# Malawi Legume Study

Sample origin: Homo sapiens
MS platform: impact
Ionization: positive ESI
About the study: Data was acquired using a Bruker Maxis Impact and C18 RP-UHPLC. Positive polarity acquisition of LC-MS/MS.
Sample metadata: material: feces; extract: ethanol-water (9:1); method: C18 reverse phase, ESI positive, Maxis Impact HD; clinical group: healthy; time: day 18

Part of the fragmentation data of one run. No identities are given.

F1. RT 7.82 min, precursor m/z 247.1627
107.010 / 9.8
107.966 / 8.3
124.087 / 100.0
125.091 / 8.3
135.065 / 6.5
143.105 / 5.9
147.094 / 5.3
149.056 / 6.8
166.117 / 6.8
175.109 / 6.2
176.107 / 6.5
189.113 / 5.9
206.135 / 6.5
206.154 / 8.3
221.152 / 10.7

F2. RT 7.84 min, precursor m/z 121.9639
81.048 / 45.7
82.064 / 32.9
105.068 / 24.3
119.014 / 54.3
121.967 / 100.0

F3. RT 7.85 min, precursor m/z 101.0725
83.085 / 15.0
84.089 / 5.8
98.008 / 7.0
101.071 / 100.0

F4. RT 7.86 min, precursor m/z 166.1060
81.043 / 5.1
83.049 / 7.1
84.045 / 4.2
107.060 / 4.6
124.087 / 100.0
125.068 / 7.7
125.086 / 6.2

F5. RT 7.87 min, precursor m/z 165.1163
120.080 / 4.4
124.087 / 100.0
125.092 / 4.5
148.088 / 5.1

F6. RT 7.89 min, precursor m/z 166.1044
83.061 / 6.5
108.064 / 4.5
124.064 / 6.3
124.087 / 100.0
148.063 / 4.2
148.089 / 12.9

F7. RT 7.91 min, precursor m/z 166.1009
84.042 / 4.2
107.061 / 12.7
124.086 / 100.0
125.071 / 7.7
125.089 / 9.1
126.905 / 4.4
166.098 / 93.0

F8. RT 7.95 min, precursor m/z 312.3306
88.079 / 8.3
105.035 / 6.7
111.080 / 5.2
137.096 / 6.4
149.062 / 88.4
168.036 / 6.4
169.050 / 9.5
184.885 / 10.4
186.023 / 6.9
195.975 / 5.7
208.876 / 7.6
237.116 / 5.5
239.149 / 13.5
255.127 / 7.1
270.276 / 10.4
298.128 / 7.4
310.299 / 5.9
312.326 / 100.0

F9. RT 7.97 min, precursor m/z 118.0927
76.925 / 100.0
95.943 / 66.7

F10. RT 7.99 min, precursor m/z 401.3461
80.949 / 7.4
85.066 / 8.9
126.952 / 7.1
132.100 / 18.1
143.087 / 9.2
171.111 / 7.4
179.178 / 8.3
187.024 / 8.0
196.952 / 8.6
203.958 / 7.4
274.269 / 8.0
283.113 / 8.3
297.268 / 8.0
323.166 / 8.6
377.883 / 8.6
399.275 / 14.4
399.309 / 100.0
401.343 / 25.5

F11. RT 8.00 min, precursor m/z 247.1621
107.966 / 6.1
122.070 / 6.9
124.057 / 7.5
124.087 / 100.0
124.141 / 9.1
126.092 / 4.8
138.067 / 6.1
148.085 / 12.0
149.083 / 4.5
188.079 / 7.5
188.871 / 5.3
189.065 / 4.8
189.112 / 9.9
205.095 / 9.1
206.141 / 4.5
207.125 / 7.2
221.109 / 5.3

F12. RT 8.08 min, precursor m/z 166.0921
124.087 / 100.0
125.077 / 8.7

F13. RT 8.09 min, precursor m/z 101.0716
83.086 / 6.0
101.071 / 100.0

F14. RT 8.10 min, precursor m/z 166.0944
83.062 / 3.9
84.958 / 5.4
94.065 / 3.6
96.923 / 3.8
118.058 / 5.7
120.084 / 4.8
121.070 / 4.8
124.088 / 90.8
125.093 / 16.8
148.092 / 4.4
166.098 / 100.0

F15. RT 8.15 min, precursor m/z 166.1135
83.062 / 7.2
84.046 / 4.0
107.055 / 5.2
120.084 / 5.4
123.080 / 5.4
124.053 / 7.7
124.087 / 100.0
125.074 / 11.9
126.070 / 4.7
142.004 / 7.0
148.091 / 11.0

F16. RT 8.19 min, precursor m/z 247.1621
80.950 / 4.5
110.098 / 4.5
124.036 / 5.8
124.052 / 6.9
124.086 / 100.0
125.064 / 4.9
148.040 / 5.1
148.092 / 13.0
149.090 / 10.7
160.082 / 4.7
165.118 / 4.5
166.121 / 5.6
180.993 / 6.0
189.118 / 4.3
190.119 / 6.3
207.130 / 7.2
217.122 / 6.0
219.188 / 5.6

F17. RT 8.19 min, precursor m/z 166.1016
83.060 / 6.2
84.043 / 8.5
118.067 / 4.8
124.088 / 100.0
125.080 / 10.6
148.084 / 12.2
166.099 / 96.8

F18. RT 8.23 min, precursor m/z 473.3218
141.123 / 7.5
185.053 / 12.7
186.892 / 11.1
249.070 / 52.4
251.070 / 9.4
288.248 / 10.7
305.135 / 32.6
306.136 / 9.1
332.050 / 9.1
361.155 / 8.8
361.194 / 69.0
362.168 / 15.3
362.204 / 19.2
417.255 / 60.9
418.275 / 8.5
435.291 / 8.5
471.336 / 45.3
473.323 / 100.0

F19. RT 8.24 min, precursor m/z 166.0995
84.048 / 4.3
107.062 / 12.2
124.066 / 8.8
124.087 / 100.0
125.070 / 4.8
125.086 / 6.1
148.089 / 14.9
166.098 / 94.0

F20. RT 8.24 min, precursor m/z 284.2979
80.949 / 14.7
107.085 / 6.1
145.078 / 11.0
169.044 / 8.3
195.099 / 9.2
198.114 / 6.1
199.068 / 8.0
209.915 / 6.8
210.883 / 5.2
224.069 / 6.8
235.890 / 7.4
244.042 / 7.7
244.082 / 9.8
265.180 / 6.1
265.249 / 6.1
266.263 / 8.0
269.267 / 8.3
284.298 / 100.0

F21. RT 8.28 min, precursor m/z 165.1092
81.044 / 10.7
83.063 / 8.2
84.044 / 4.6
103.075 / 6.6
124.089 / 100.0
133.078 / 6.4
148.089 / 11.7
149.091 / 6.4
165.111 / 46.2

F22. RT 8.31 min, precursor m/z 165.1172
83.061 / 4.6
95.062 / 4.8
107.058 / 16.4
120.078 / 4.4
123.079 / 4.3
124.088 / 100.0
125.075 / 12.4
125.097 / 4.1
148.090 / 6.8
165.113 / 56.7

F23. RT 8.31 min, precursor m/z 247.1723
124.066 / 4.5
124.088 / 100.0
125.089 / 17.6
141.046 / 4.5
148.080 / 6.1
158.969 / 4.2
165.114 / 8.2
189.115 / 6.9
190.117 / 6.1
203.091 / 4.7
245.151 / 4.5

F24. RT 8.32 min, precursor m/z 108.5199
108.059 / 75.8
108.080 / 100.0

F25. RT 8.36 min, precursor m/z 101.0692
100.076 / 5.2
100.113 / 23.9
101.046 / 5.2
101.071 / 100.0

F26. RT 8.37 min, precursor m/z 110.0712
79.001 / 6.2
93.045 / 7.4
93.072 / 8.1
97.011 / 32.8
106.014 / 19.2
110.073 / 100.0

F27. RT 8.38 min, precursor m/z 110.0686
79.000 / 6.7
84.000 / 4.9
88.006 / 20.3
93.047 / 4.4
97.010 / 21.2
98.018 / 6.2
106.016 / 28.4
106.038 / 4.2
110.071 / 100.0

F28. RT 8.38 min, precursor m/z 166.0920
83.062 / 9.4
107.060 / 15.3
124.088 / 100.0
125.084 / 10.3
148.089 / 6.9
151.010 / 7.0

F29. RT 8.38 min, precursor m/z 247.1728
80.951 / 8.0
95.088 / 4.8
107.062 / 8.2
108.068 / 8.4
116.980 / 4.4
124.087 / 100.0
125.091 / 8.4
147.087 / 4.8
148.057 / 6.1
148.089 / 13.9
165.115 / 8.6
165.967 / 4.4
187.124 / 4.4
189.116 / 23.8
205.108 / 4.4
206.141 / 14.5
230.132 / 5.7

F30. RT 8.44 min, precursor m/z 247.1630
107.061 / 4.0
124.088 / 100.0
125.090 / 6.9
189.109 / 10.3
206.139 / 7.4

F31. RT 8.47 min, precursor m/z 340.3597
80.945 / 2.9
88.074 / 4.9
110.061 / 1.8
134.997 / 2.1
163.077 / 9.6
175.087 / 2.8
218.128 / 2.3
238.125 / 2.2
275.083 / 2.9
284.792 / 2.3
305.278 / 2.3
310.139 / 2.6
321.292 / 2.1
337.895 / 3.1
338.110 / 34.3
338.207 / 1.9
338.354 / 4.4
340.361 / 100.0

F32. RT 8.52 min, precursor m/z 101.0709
100.075 / 2.6
100.112 / 17.7
101.070 / 100.0
101.111 / 3.1

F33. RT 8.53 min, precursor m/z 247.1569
124.086 / 100.0
125.089 / 6.6
148.084 / 10.6

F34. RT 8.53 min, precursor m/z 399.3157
80.947 / 66.7
93.069 / 72.2
134.986 / 47.2
184.891 / 80.6
189.977 / 100.0
191.012 / 47.2
197.010 / 63.9
238.846 / 55.6
244.969 / 69.5
351.851 / 63.9
376.968 / 61.1
377.991 / 47.2
381.093 / 47.2
397.132 / 72.2
397.182 / 47.2
397.216 / 61.1
397.466 / 63.9

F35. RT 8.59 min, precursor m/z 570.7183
117.090 / 27.0
179.073 / 10.0
215.146 / 12.4
233.169 / 10.4
302.968 / 11.2
310.841 / 12.0
312.323 / 15.4
352.795 / 10.4
387.182 / 9.7
409.262 / 12.7
438.290 / 10.4
463.233 / 11.6
492.810 / 11.6
563.387 / 10.0
567.365 / 9.7
568.371 / 22.4
568.553 / 15.8
570.718 / 100.0

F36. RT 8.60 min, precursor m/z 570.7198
87.049 / 5.2
112.038 / 4.5
117.093 / 5.9
184.888 / 7.2
186.123 / 7.3
200.952 / 10.3
213.116 / 6.5
215.141 / 6.5
226.951 / 6.5
300.956 / 5.9
337.102 / 6.5
342.766 / 4.2
360.754 / 5.2
404.928 / 4.4
487.313 / 4.9
502.951 / 4.5
568.337 / 4.4
570.719 / 100.0

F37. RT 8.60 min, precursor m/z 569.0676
81.031 / 87.5
184.884 / 40.0
190.908 / 36.3
215.152 / 35.0
226.951 / 75.0
245.163 / 36.3
253.171 / 33.7
268.066 / 33.7
273.181 / 36.3
282.280 / 100.0
283.281 / 38.7
293.186 / 38.7
300.987 / 33.7
352.808 / 38.7
366.847 / 37.5
475.734 / 40.0
566.564 / 35.0
567.372 / 40.0

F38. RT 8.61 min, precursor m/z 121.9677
83.064 / 6.5
119.009 / 9.6
121.965 / 100.0

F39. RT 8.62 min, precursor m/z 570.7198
81.033 / 6.3
117.091 / 7.3
157.126 / 5.5
215.146 / 19.5
223.948 / 5.0
256.091 / 5.0
273.189 / 13.1
282.698 / 5.8
313.209 / 5.4
337.103 / 7.0
351.226 / 9.4
369.007 / 9.1
433.209 / 5.8
510.573 / 6.8
564.385 / 5.3
568.404 / 5.1
568.564 / 5.3
570.715 / 100.0

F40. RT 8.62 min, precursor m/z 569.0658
80.951 / 62.3
81.031 / 91.3
99.083 / 79.7
117.093 / 100.0
158.970 / 49.3
184.887 / 71.0
214.132 / 58.0
215.145 / 56.5
229.147 / 55.1
244.168 / 52.2
248.170 / 58.0
273.967 / 52.2
302.207 / 49.3
337.096 / 87.0
365.141 / 68.1
389.270 / 52.2
451.194 / 53.6
467.812 / 58.0

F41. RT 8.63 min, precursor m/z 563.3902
81.031 / 12.6
99.136 / 9.5
175.127 / 9.5
215.150 / 15.4
226.953 / 18.2
244.165 / 16.9
273.168 / 10.8
281.293 / 10.3
282.277 / 13.3
311.882 / 8.7
338.102 / 8.5
358.128 / 8.5
365.142 / 10.8
457.280 / 9.7
560.370 / 23.3
560.516 / 13.3
561.322 / 100.0
561.368 / 32.1

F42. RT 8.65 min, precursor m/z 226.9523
90.977 / 100.0
99.043 / 5.5
117.981 / 6.6
119.974 / 9.5
130.967 / 5.8
133.960 / 6.6
135.988 / 5.8
143.943 / 9.0
144.081 / 5.2
158.962 / 25.7
163.964 / 5.8
183.091 / 8.1
184.111 / 5.2
185.109 / 8.1
186.968 / 7.2
201.151 / 6.6
202.100 / 7.5
213.089 / 4.9

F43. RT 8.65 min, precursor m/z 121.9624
95.063 / 11.0
121.965 / 100.0

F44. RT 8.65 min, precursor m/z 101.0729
83.085 / 11.1
101.071 / 100.0

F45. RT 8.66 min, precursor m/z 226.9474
90.977 / 100.0
91.980 / 8.7
114.086 / 5.1
120.083 / 9.6
124.090 / 6.5
126.074 / 7.0
158.962 / 41.1
174.102 / 7.6
181.972 / 6.8
182.892 / 5.4
204.993 / 7.3
208.091 / 6.5
214.119 / 5.1

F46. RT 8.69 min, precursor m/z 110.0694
83.052 / 4.1
87.008 / 5.2
88.002 / 11.7
96.969 / 4.9
97.010 / 32.2
103.921 / 3.9
106.014 / 42.8
107.016 / 6.9
110.071 / 100.0

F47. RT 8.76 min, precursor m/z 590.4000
117.091 / 14.8
175.136 / 4.5
184.887 / 5.1
186.123 / 15.3
226.945 / 4.5
233.171 / 4.9
244.164 / 14.2
248.163 / 7.1
255.158 / 5.3
294.931 / 5.6
302.208 / 6.9
337.104 / 5.6
517.123 / 4.9
587.457 / 5.3
587.548 / 100.0
588.382 / 12.3
588.552 / 50.5
590.402 / 83.9

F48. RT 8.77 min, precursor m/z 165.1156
80.947 / 5.1
81.043 / 11.9
83.058 / 6.5
84.043 / 11.1
98.070 / 4.0
107.058 / 11.1
121.088 / 11.3
123.093 / 6.5
124.087 / 100.0
125.073 / 9.3
125.104 / 5.5
148.087 / 33.9
150.073 / 6.1
165.113 / 69.3

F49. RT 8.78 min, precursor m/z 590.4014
117.091 / 9.4
175.133 / 8.8
186.124 / 10.4
215.144 / 6.7
233.162 / 4.4
264.267 / 4.9
400.264 / 4.2
587.480 / 4.1
587.550 / 100.0
588.553 / 65.2
590.398 / 95.5

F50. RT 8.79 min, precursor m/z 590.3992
81.032 / 7.3
117.092 / 6.6
233.174 / 3.7
255.154 / 5.0
587.490 / 9.4
587.548 / 89.0
588.550 / 54.6
588.882 / 3.9
590.401 / 100.0

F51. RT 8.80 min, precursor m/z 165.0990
83.059 / 7.6
84.044 / 4.2
107.058 / 11.3
121.071 / 4.5
124.087 / 100.0
125.083 / 9.3
148.069 / 4.0
148.089 / 11.9

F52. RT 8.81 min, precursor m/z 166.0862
107.063 / 6.1
124.087 / 100.0
125.075 / 8.1
148.087 / 20.9

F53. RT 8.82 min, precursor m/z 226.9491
90.976 / 100.0
95.086 / 7.1
121.087 / 9.0
140.995 / 7.4
146.069 / 6.1
158.917 / 9.4
158.937 / 5.8
158.962 / 57.4
161.960 / 5.5
166.134 / 6.1
170.037 / 11.0
176.972 / 9.0
179.944 / 9.4
184.133 / 12.3
185.096 / 11.0
200.091 / 8.4
209.152 / 6.5
211.097 / 8.4

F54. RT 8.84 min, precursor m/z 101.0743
83.086 / 4.8
84.091 / 3.2
97.009 / 2.2
101.071 / 100.0

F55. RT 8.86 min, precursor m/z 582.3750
81.032 / 16.5
87.048 / 15.3
117.090 / 19.9
195.972 / 11.9
198.080 / 12.3
204.106 / 13.8
233.181 / 15.3
242.931 / 11.9
316.202 / 12.6
337.101 / 13.8
381.130 / 14.6
399.943 / 15.3
403.942 / 11.9
507.918 / 19.9
564.452 / 16.5
579.363 / 13.4
580.042 / 12.6
582.371 / 100.0

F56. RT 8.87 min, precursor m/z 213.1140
132.064 / 6.7
133.976 / 3.9
146.157 / 6.0
153.014 / 6.7
171.092 / 4.3
172.081 / 5.2
173.093 / 9.5
175.112 / 5.2
182.075 / 3.9
183.079 / 4.1
195.010 / 5.6
198.054 / 6.2
213.111 / 100.0

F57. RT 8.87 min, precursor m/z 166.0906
84.044 / 4.7
124.087 / 100.0
125.086 / 15.3
148.087 / 12.7

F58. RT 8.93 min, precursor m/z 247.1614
80.950 / 4.2
124.086 / 100.0
125.087 / 10.9
148.089 / 9.6
165.113 / 6.7

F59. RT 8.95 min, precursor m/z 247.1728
124.087 / 100.0
125.090 / 9.1
148.083 / 12.0
206.136 / 5.3

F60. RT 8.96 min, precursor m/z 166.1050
124.087 / 100.0
125.085 / 11.6
148.087 / 10.7
150.065 / 5.3

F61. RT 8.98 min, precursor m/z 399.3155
85.029 / 41.1
115.055 / 41.1
118.966 / 42.9
123.034 / 39.3
169.073 / 48.2
181.087 / 66.1
190.882 / 46.4
193.096 / 51.8
234.021 / 37.5
237.108 / 39.3
263.961 / 58.9
278.177 / 53.6
283.262 / 39.3
293.246 / 39.3
330.986 / 75.0
336.990 / 42.9
378.993 / 58.9
397.298 / 100.0

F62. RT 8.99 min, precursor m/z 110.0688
83.995 / 6.0
88.006 / 8.6
97.007 / 19.2
105.996 / 4.0
110.071 / 100.0

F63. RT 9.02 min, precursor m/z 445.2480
101.070 / 9.4
180.916 / 10.3
196.881 / 11.8
197.141 / 9.1
206.876 / 7.7
216.924 / 10.6
247.859 / 12.1
252.883 / 7.7
302.922 / 8.6
313.135 / 7.7
315.097 / 11.2
316.034 / 10.6
319.264 / 8.8
333.104 / 16.2
389.173 / 13.6
399.239 / 10.0
425.328 / 7.7
443.334 / 100.0

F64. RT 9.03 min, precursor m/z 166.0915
124.088 / 100.0
125.092 / 12.6
148.085 / 6.1

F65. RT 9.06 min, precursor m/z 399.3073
111.044 / 3.8
163.053 / 4.1
166.057 / 3.6
169.075 / 4.3
194.093 / 5.2
203.137 / 4.4
231.890 / 5.5
263.143 / 5.1
311.091 / 4.6
313.150 / 3.8
329.247 / 4.4
337.104 / 6.0
376.270 / 3.6
397.131 / 3.5
397.166 / 3.5
397.227 / 4.7
397.302 / 5.9
399.306 / 100.0

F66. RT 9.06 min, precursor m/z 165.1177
84.043 / 7.9
93.055 / 4.7
107.062 / 7.2
110.083 / 4.8
124.087 / 100.0
125.083 / 6.6
148.088 / 26.8

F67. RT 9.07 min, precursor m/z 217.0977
80.949 / 100.0
98.954 / 38.2
110.058 / 33.8
135.060 / 54.4
160.086 / 38.2
176.096 / 33.8
201.086 / 38.2

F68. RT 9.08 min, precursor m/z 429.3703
124.117 / 9.6
158.963 / 14.4
165.048 / 14.4
165.091 / 35.5
189.091 / 9.3
191.105 / 25.6
217.769 / 11.8
219.139 / 32.3
226.896 / 9.9
226.948 / 66.5
244.087 / 8.9
294.946 / 19.5
305.142 / 8.9
357.152 / 9.3
359.288 / 11.2
427.253 / 26.2
427.306 / 99.0
429.368 / 100.0

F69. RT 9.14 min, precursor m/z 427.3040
80.024 / 8.2
90.977 / 58.3
93.074 / 8.7
109.103 / 10.1
165.088 / 17.5
169.032 / 8.5
175.104 / 8.2
226.953 / 24.5
234.119 / 8.2
242.849 / 11.8
243.173 / 11.8
261.081 / 8.2
268.271 / 8.7
371.329 / 7.6
423.973 / 9.0
425.235 / 13.0
425.282 / 11.5
427.307 / 100.0

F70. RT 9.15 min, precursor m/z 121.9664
79.057 / 3.2
121.966 / 100.0

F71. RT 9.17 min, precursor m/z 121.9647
83.059 / 9.9
105.054 / 4.0
121.965 / 100.0

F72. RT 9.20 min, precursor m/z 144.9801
121.965 / 100.0
131.961 / 14.6
144.982 / 33.3

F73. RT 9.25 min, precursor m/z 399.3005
87.979 / 31.6
129.015 / 32.9
151.079 / 40.5
162.100 / 34.2
184.889 / 55.7
213.179 / 39.2
226.959 / 60.7
240.045 / 45.6
268.965 / 38.0
273.140 / 31.6
311.185 / 31.6
329.149 / 41.8
337.813 / 36.7
352.001 / 30.4
352.801 / 30.4
357.141 / 34.2
397.184 / 100.0
397.299 / 50.6

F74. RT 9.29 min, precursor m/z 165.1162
81.044 / 4.5
83.062 / 13.1
107.056 / 8.1
124.067 / 4.1
124.087 / 100.0
125.071 / 8.2
125.081 / 11.3
147.053 / 4.5
148.086 / 23.7
149.079 / 8.9
